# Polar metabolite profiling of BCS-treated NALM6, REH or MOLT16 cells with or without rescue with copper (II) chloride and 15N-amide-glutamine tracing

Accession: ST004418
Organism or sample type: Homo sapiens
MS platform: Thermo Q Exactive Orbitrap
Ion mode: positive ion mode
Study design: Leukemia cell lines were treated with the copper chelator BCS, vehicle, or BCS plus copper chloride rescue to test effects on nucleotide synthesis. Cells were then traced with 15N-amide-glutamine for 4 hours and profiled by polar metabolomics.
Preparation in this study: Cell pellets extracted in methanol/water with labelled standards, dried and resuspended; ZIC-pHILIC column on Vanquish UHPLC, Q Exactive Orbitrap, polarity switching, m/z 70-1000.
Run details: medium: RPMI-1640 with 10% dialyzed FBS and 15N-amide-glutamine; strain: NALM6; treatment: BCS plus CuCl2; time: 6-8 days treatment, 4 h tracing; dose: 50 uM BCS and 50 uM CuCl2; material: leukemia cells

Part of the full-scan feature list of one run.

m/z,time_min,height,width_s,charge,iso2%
377.165,8.70,1.5e5,122,-,-
245.193,8.70,1.2e5,6,-,-
199.181,8.73,9.1e5,751,-,-
132.056,8.73,2.6e5,10,-,-
361.086,8.73,2.4e5,23,-,-
132.107,8.73,2.1e5,12,-,-
115.050,8.73,1.1e5,16,-,-
119.090,8.73,9.3e4,15,-,-
362.082,8.75,8.4e5,20,-,-
141.999,8.75,6.0e5,15,-,-
255.058,8.75,5.8e5,12,-,-
420.330,8.75,4.9e5,203,-,-
216.069,8.75,2.1e5,12,-,-
132.117,8.75,2.0e5,16,-,-
111.019,8.75,1.6e5,13,-,-
128.143,8.75,1.3e5,29,-,-
284.105,8.78,5.8e5,18,-,-
94.062,8.78,5.2e5,6,-,-
135.096,8.78,4.7e5,15,-,-
314.107,8.78,4.1e5,20,-,-
114.066,8.78,4.1e5,16,-,-
258.067,8.78,2.2e5,12,-,-
258.139,8.78,2.1e5,9,-,-
499.216,8.78,1.8e5,13,-,-
283.108,8.78,1.5e5,18,-,-
87.079,8.78,1.5e5,12,-,-
86.096,8.80,5.5e5,15,-,-
296.064,8.80,5.0e5,13,-,-
258.135,8.80,3.6e5,15,-,-
166.062,8.80,2.9e5,15,-,-
149.035,8.80,2.3e5,13,-,-
123.989,8.80,2.2e5,19,-,-
72.055,8.80,2.2e5,12,-,-
294.108,8.80,2.1e5,13,-,-
163.133,8.80,1.7e5,22,-,-
139.123,8.80,1.6e5,19,-,-
240.099,8.80,1.4e5,18,-,-
306.098,8.80,1.2e5,15,-,-
294.088,8.80,1.2e5,21,-,-
102.091,8.80,1.1e5,22,-,-
178.159,8.80,9.3e4,23,-,-
515.213,8.83,5.1e5,9,1,-
322.123,8.83,4.0e5,15,-,-
399.248,8.83,2.8e5,28,-,-
113.035,8.83,2.8e5,16,-,-
221.018,8.83,2.4e5,15,-,-
612.166,8.83,2.2e5,12,-,-
198.186,8.83,1.7e5,100,-,-
132.072,8.85,7.0e5,9,-,-
666.130,8.85,6.4e5,12,1,-
98.984,8.85,6.1e5,15,-,-
251.123,8.85,3.1e5,13,-,-
363.069,8.85,2.6e5,10,-,-
211.019,8.85,2.6e5,16,-,-
676.057,8.85,2.5e5,13,-,-
159.076,8.85,2.1e5,25,-,-
71.072,8.85,1.5e5,16,-,-
252.120,8.85,1.1e5,9,-,-
132.069,8.87,6.3e5,7,-,-
432.142,8.87,5.9e5,15,1,-
408.112,8.87,4.3e5,18,-,-
71.073,8.87,4.1e5,15,-,-
405.207,8.87,3.4e5,16,-,-
123.040,8.87,3.3e5,28,-,-
293.010,8.87,2.5e5,16,-,-
199.060,8.87,2.2e5,16,-,-
129.102,8.87,1.7e5,92,-,-
329.004,8.87,1.7e5,57,-,-
414.061,8.87,1.5e5,19,-,-
431.145,8.87,1.5e5,12,-,-
256.103,8.87,1.4e5,18,-,-
181.050,8.87,9.1e4,6,-,-
581.008,8.87,8.5e4,7,-,-
128.071,8.87,8.1e4,15,-,-
129.066,8.90,4.4e5,15,-,-
280.113,8.90,1.9e5,15,-,-
688.108,8.90,1.4e5,9,-,-
386.127,8.90,1.3e5,12,-,-
100.076,8.90,1.1e5,10,-,-
138.091,8.90,1.1e5,25,-,-
175.090,8.90,1.1e5,25,-,-
131.082,8.90,1.0e5,13,-,-
264.070,8.92,3.9e5,16,-,-
164.067,8.92,2.4e5,26,-,-
91.052,8.92,1.3e5,12,-,-
229.082,8.92,1.1e5,13,-,-
293.085,8.95,9.2e5,34,-,-
390.058,8.95,4.2e5,18,-,-
395.013,8.95,1.9e5,15,-,-
323.107,8.95,1.9e5,18,-,-
119.045,8.95,1.8e5,13,-,-
379.097,8.95,1.8e5,13,-,-
270.102,8.95,1.7e5,26,-,-
288.054,8.95,1.7e5,10,-,-
284.076,8.95,1.5e5,9,-,-
218.066,8.95,1.1e5,9,-,-
216.086,8.95,9.4e4,13,-,-
272.075,8.95,9.1e4,12,-,-
338.084,8.95,8.1e4,10,-,-
257.066,8.95,7.9e4,9,-,-
301.052,8.95,7.9e4,9,-,-
355.066,8.97,8.7e5,28,-,-
323.093,8.97,7.9e5,16,-,-
275.075,8.97,6.9e5,21,-,-
281.095,8.97,6.7e5,18,-,-
223.092,8.97,3.4e5,15,-,-
297.091,8.97,2.6e5,12,-,-
282.080,8.97,2.5e5,23,-,-
189.196,8.97,2.3e5,37,-,-
430.107,8.97,1.8e5,13,-,-
371.040,8.97,1.8e5,25,-,-
459.073,8.97,1.8e5,22,-,-
327.006,8.97,1.6e5,106,-,-
427.158,8.97,1.5e5,7,-,-
227.055,8.97,1.4e5,13,-,-
189.051,8.97,1.3e5,15,-,-
172.141,8.97,1.2e5,22,-,-
123.100,8.97,1.2e5,26,-,-
198.149,8.97,1.1e5,12,-,-
276.194,8.97,1.1e5,10,-,-
307.112,8.97,1.0e5,12,-,-
291.081,8.97,9.3e4,13,-,-
343.075,8.97,8.9e4,10,-,-
125.038,8.97,8.5e4,12,-,-
247.092,9.00,4.9e5,15,-,-
214.032,9.00,4.5e5,12,-,-
391.097,9.00,4.3e5,10,1,-
367.036,9.00,3.3e5,12,-,-
380.080,9.00,3.3e5,18,-,-
72.081,9.00,3.3e5,12,-,-
237.107,9.00,2.8e5,15,-,-
345.075,9.00,1.8e5,9,-,-
192.040,9.00,1.8e5,10,-,-
582.988,9.00,1.7e5,15,-,-
358.071,9.00,1.6e5,23,-,-
316.063,9.00,1.5e5,9,-,-
239.066,9.00,1.2e5,10,-,-
205.082,9.00,1.1e5,13,-,-
245.193,9.00,9.8e4,13,-,-
295.112,9.00,9.5e4,13,-,-
242.066,9.00,8.7e4,10,-,-
214.180,9.00,8.0e4,12,-,-
384.090,9.00,7.9e4,9,-,-
248.034,9.02,8.2e5,10,-,-
339.106,9.02,7.6e5,7,-,-
419.081,9.02,4.4e5,15,-,-
290.086,9.02,1.6e5,13,-,-
502.137,9.02,1.2e5,7,-,-
372.044,9.02,1.1e5,9,-,-
315.173,9.02,1.0e5,7,-,-
233.113,9.02,8.6e4,10,-,-
284.097,9.02,8.0e4,10,-,-
202.181,9.02,7.8e4,18,-,-
228.110,9.05,3.2e5,12,-,-
151.096,9.05,1.4e5,23,-,-
328.063,9.05,9.3e4,9,-,-
401.067,9.05,8.4e4,12,-,-
118.065,9.05,8.3e4,16,-,-
686.092,9.07,4.7e5,10,1,34
317.122,9.07,3.2e5,9,-,-
90.091,9.07,9.3e4,26,-,-
229.198,9.07,8.9e4,18,-,-
332.560,9.09,2.8e5,19,-,-
542.069,9.09,1.7e5,6,-,-
298.038,9.09,1.6e5,9,-,-
181.097,9.09,1.2e5,16,-,-
338.131,9.09,1.2e5,6,-,-
377.201,9.09,1.2e5,10,-,-
123.055,9.12,8.2e5,22,-,-
295.138,9.12,3.0e5,6,-,-
169.986,9.12,2.1e5,9,-,-
136.062,9.14,7.3e5,13,-,-
73.790,9.14,5.4e5,13,-,-
152.045,9.14,2.1e5,7,-,-
127.019,9.14,1.8e5,12,-,-
74.011,9.14,1.3e5,9,-,-
256.263,9.14,1.3e5,12,-,-
73.901,9.14,1.0e5,12,-,-
437.091,9.17,7.4e5,19,-,-
789.125,9.17,4.6e5,12,-,-
398.031,9.17,3.4e5,10,-,-
848.126,9.17,2.6e5,15,-,-
420.317,9.17,2.0e5,38,-,-
163.112,9.17,1.8e5,103,-,-
130.058,9.19,8.6e5,12,-,-
131.041,9.19,7.3e5,10,-,-
508.123,9.19,6.8e5,13,-,-
130.040,9.19,5.2e5,12,-,-
192.087,9.19,4.5e5,32,-,-
183.040,9.19,4.3e5,15,-,-
101.071,9.19,3.5e5,19,-,-
108.011,9.19,2.5e5,13,-,-
172.133,9.19,2.0e5,118,-,-
153.029,9.19,1.9e5,12,-,-
73.789,9.19,1.9e5,16,-,-
88.022,9.19,1.5e5,132,-,-
486.071,9.22,7.7e5,16,-,-
236.076,9.22,6.7e5,13,-,-
85.052,9.22,5.3e5,15,-,-
127.021,9.22,3.2e5,9,-,-
523.048,9.22,2.8e5,9,-,-
508.053,9.22,2.5e5,20,-,-
416.000,9.22,2.4e5,130,-,-
460.202,9.22,2.2e5,9,-,-
199.144,9.22,1.7e5,13,-,-
85.048,9.24,9.1e5,16,-,-
167.049,9.24,5.5e5,12,-,-
85.041,9.24,3.7e5,13,-,-
75.031,9.24,3.0e5,13,-,-
235.633,9.24,2.6e5,12,-,-
391.017,9.24,2.3e5,17,-,-
137.034,9.24,2.0e5,25,-,-
103.052,9.24,1.9e5,7,-,-
200.184,9.24,1.7e5,33,-,-
243.097,9.26,4.4e5,22,-,-
144.982,9.26,4.2e5,28,-,-
103.071,9.26,3.3e5,15,-,-
310.038,9.26,2.7e5,10,-,-
507.127,9.26,2.7e5,12,-,-
244.165,9.26,2.2e5,12,-,-
633.065,9.26,2.1e5,10,-,-
344.096,9.26,1.8e5,31,-,-
146.981,9.26,1.8e5,25,-,-
269.105,9.26,1.3e5,10,-,-
394.077,9.29,8.3e5,19,-,-
148.094,9.29,5.0e5,15,-,-
130.066,9.29,4.5e5,15,-,-
85.028,9.29,3.8e5,15,-,-
130.036,9.29,2.7e5,12,-,-
130.034,9.29,2.7e5,12,-,-
485.074,9.29,2.5e5,13,-,-
80.049,9.29,2.3e5,16,-,-
393.081,9.29,2.2e5,20,-,-
250.111,9.29,2.0e5,33,-,-
287.086,9.29,1.9e5,17,-,-
237.006,9.31,8.3e5,17,-,-
232.081,9.31,5.7e5,25,-,-
266.086,9.31,5.3e5,25,-,-
301.112,9.31,3.4e5,9,-,-
416.065,9.31,3.3e5,22,-,-
111.008,9.31,2.8e5,19,-,-
130.022,9.31,2.4e5,10,-,-
373.036,9.31,2.4e5,13,-,-
279.090,9.31,1.3e5,10,-,-
262.091,9.31,1.2e5,13,-,-
268.102,9.34,8.6e5,17,-,-
492.114,9.34,5.6e5,12,-,-
368.080,9.34,5.2e5,20,-,-
148.085,9.34,3.9e5,16,-,-
133.054,9.34,2.8e5,20,-,-
97.028,9.34,2.1e5,19,-,-
259.091,9.34,2.0e5,13,-,-
363.113,9.34,2.0e5,12,-,-
738.130,9.34,1.9e5,13,-,-
626.975,9.34,1.7e5,15,-,-
307.064,9.34,1.6e5,12,-,-
130.062,9.36,5.7e5,7,-,-
360.148,9.36,5.6e5,15,-,-
222.060,9.36,5.4e5,22,-,-
136.022,9.36,4.3e5,751,-,-
365.081,9.36,3.3e5,17,-,-
377.027,9.36,2.5e5,17,-,-
351.042,9.36,2.3e5,10,-,-
305.096,9.36,2.2e5,23,-,-
136.112,9.36,2.2e5,122,-,-
362.106,9.36,2.1e5,36,-,-
376.066,9.36,2.0e5,19,-,-
323.143,9.36,1.9e5,12,-,-
98.024,9.36,1.8e5,9,-,-
277.102,9.36,1.6e5,10,-,-
163.071,9.36,1.4e5,7,-,-
384.088,9.36,1.2e5,12,-,-
248.076,9.38,3.5e5,15,-,-
430.062,9.38,2.1e5,9,-,-
145.050,9.38,2.0e5,13,-,-
270.053,9.38,1.4e5,17,-,-
233.045,9.38,1.4e5,12,-,-
375.090,9.38,1.3e5,16,-,-
342.041,9.38,1.1e5,9,-,-
227.066,9.41,7.5e5,10,-,-
551.074,9.41,7.0e5,16,1,-
447.104,9.41,6.3e5,12,-,-
392.286,9.41,6.2e5,695,-,-
157.061,9.41,5.5e5,13,-,-
173.056,9.41,5.4e5,39,-,-
666.131,9.41,4.7e5,12,-,-
193.054,9.41,3.9e5,19,-,-
159.029,9.41,3.2e5,17,-,-
264.083,9.41,3.1e5,9,-,-
217.082,9.41,2.9e5,13,-,-
435.018,9.41,2.9e5,15,-,-
446.185,9.41,2.8e5,12,-,-
209.056,9.41,2.6e5,9,-,-
375.051,9.41,2.6e5,16,-,-
312.091,9.41,2.4e5,22,-,-
234.060,9.41,2.3e5,13,-,-
274.091,9.41,2.1e5,25,-,-
352.086,9.41,2.1e5,20,-,-
70.029,9.41,1.8e5,9,-,-
364.054,9.41,1.7e5,7,-,-
265.102,9.41,1.6e5,9,-,-
114.055,9.41,1.5e5,16,-,-
181.061,9.41,1.5e5,10,-,-
327.007,9.41,1.3e5,10,-,-
94.062,9.41,1.2e5,7,-,-
215.066,9.43,8.7e5,13,-,-
322.075,9.43,8.2e5,19,-,-
136.060,9.43,7.5e5,12,-,-
255.016,9.43,7.3e5,17,-,-
146.045,9.43,6.6e5,22,-,-
156.029,9.43,5.9e5,22,-,-
284.028,9.43,3.1e5,19,-,-
320.059,9.43,2.9e5,15,-,-
189.051,9.43,2.4e5,16,-,-
223.092,9.43,2.4e5,16,-,-
415.082,9.43,2.3e5,9,-,-
290.086,9.43,2.0e5,12,-,-
319.062,9.43,1.8e5,10,-,-
167.045,9.43,1.6e5,13,-,-
304.112,9.43,1.5e5,9,-,-
552.101,9.43,1.4e5,12,-,-
227.102,9.43,1.3e5,7,-,-
413.036,9.43,1.0e5,9,-,-
128.107,9.43,1.0e5,10,-,-
178.071,9.46,8.3e5,10,-,-
743.086,9.46,8.0e5,12,1,-
321.091,9.46,7.5e5,16,-,-
87.044,9.46,6.8e5,10,-,-
158.154,9.46,6.6e5,15,-,-
339.101,9.46,6.3e5,10,-,-
190.071,9.46,6.0e5,12,-,-
221.077,9.46,5.6e5,13,-,-
197.056,9.46,5.0e5,16,-,-
204.044,9.46,4.9e5,15,-,-
291.081,9.46,4.8e5,15,-,-
537.042,9.46,4.7e5,13,-,-
214.032,9.46,4.6e5,15,-,-
164.055,9.46,4.4e5,13,-,-
567.051,9.46,4.3e5,17,-,-
742.090,9.46,4.1e5,10,-,-
324.091,9.46,3.9e5,19,-,-
218.066,9.46,3.7e5,10,-,-
318.080,9.46,3.6e5,16,-,-
113.023,9.46,3.6e5,19,-,-
329.046,9.46,3.5e5,12,-,-
255.058,9.46,3.3e5,7,-,-
304.064,9.46,3.1e5,23,-,-
398.015,9.46,3.0e5,17,-,-
188.055,9.46,3.0e5,15,-,-
433.107,9.46,2.9e5,15,-,-
461.016,9.46,2.7e5,10,-,-
429.058,9.46,2.6e5,9,-,-
155.045,9.46,2.4e5,12,-,-
303.081,9.46,2.4e5,15,-,-
433.093,9.46,2.2e5,13,-,-
372.043,9.46,2.2e5,16,-,-
222.097,9.46,2.2e5,9,-,-
323.059,9.46,2.1e5,7,-,-
134.045,9.46,2.1e5,7,-,-
323.107,9.46,2.1e5,13,-,-
446.107,9.46,2.0e5,9,-,-
282.081,9.46,2.0e5,10,-,-
158.045,9.46,1.9e5,17,-,-
246.060,9.46,1.7e5,9,-,-
305.048,9.46,1.6e5,7,-,-
101.060,9.46,1.4e5,12,-,-
100.039,9.46,1.3e5,9,-,-
354.101,9.46,1.3e5,10,-,-
760.579,9.46,1.3e5,9,-,-
206.066,9.48,8.2e5,10,-,-
393.102,9.48,7.5e5,13,-,-
160.061,9.48,7.0e5,12,-,-
231.061,9.48,7.0e5,7,-,-
86.060,9.48,5.6e5,13,-,-
316.063,9.48,5.5e5,10,-,-
264.070,9.48,5.0e5,15,-,-
345.041,9.48,4.9e5,6,-,-
230.027,9.48,4.5e5,12,-,-
340.086,9.48,4.1e5,10,-,-
213.048,9.48,3.8e5,9,-,-
176.055,9.48,2.9e5,15,-,-
133.080,9.48,2.6e5,582,-,-
456.059,9.48,2.6e5,12,-,-
693.130,9.48,2.5e5,17,-,-
260.075,9.48,2.5e5,20,-,-
364.122,9.48,2.4e5,7,-,-
342.101,9.48,2.4e5,13,-,-
274.102,9.48,2.3e5,7,-,-
249.071,9.48,2.1e5,9,-,-
229.081,9.48,2.1e5,7,-,-
144.029,9.48,1.9e5,10,-,-
110.071,9.48,1.7e5,16,-,-
238.092,9.48,1.7e5,13,-,-
252.071,9.48,1.7e5,9,-,-
213.087,9.48,1.5e5,12,-,-
323.118,9.48,1.4e5,7,-,-
133.069,9.48,1.3e5,10,-,-
344.057,9.48,1.2e5,9,-,-
298.052,9.48,1.2e5,10,-,-
381.112,9.48,1.2e5,15,-,-
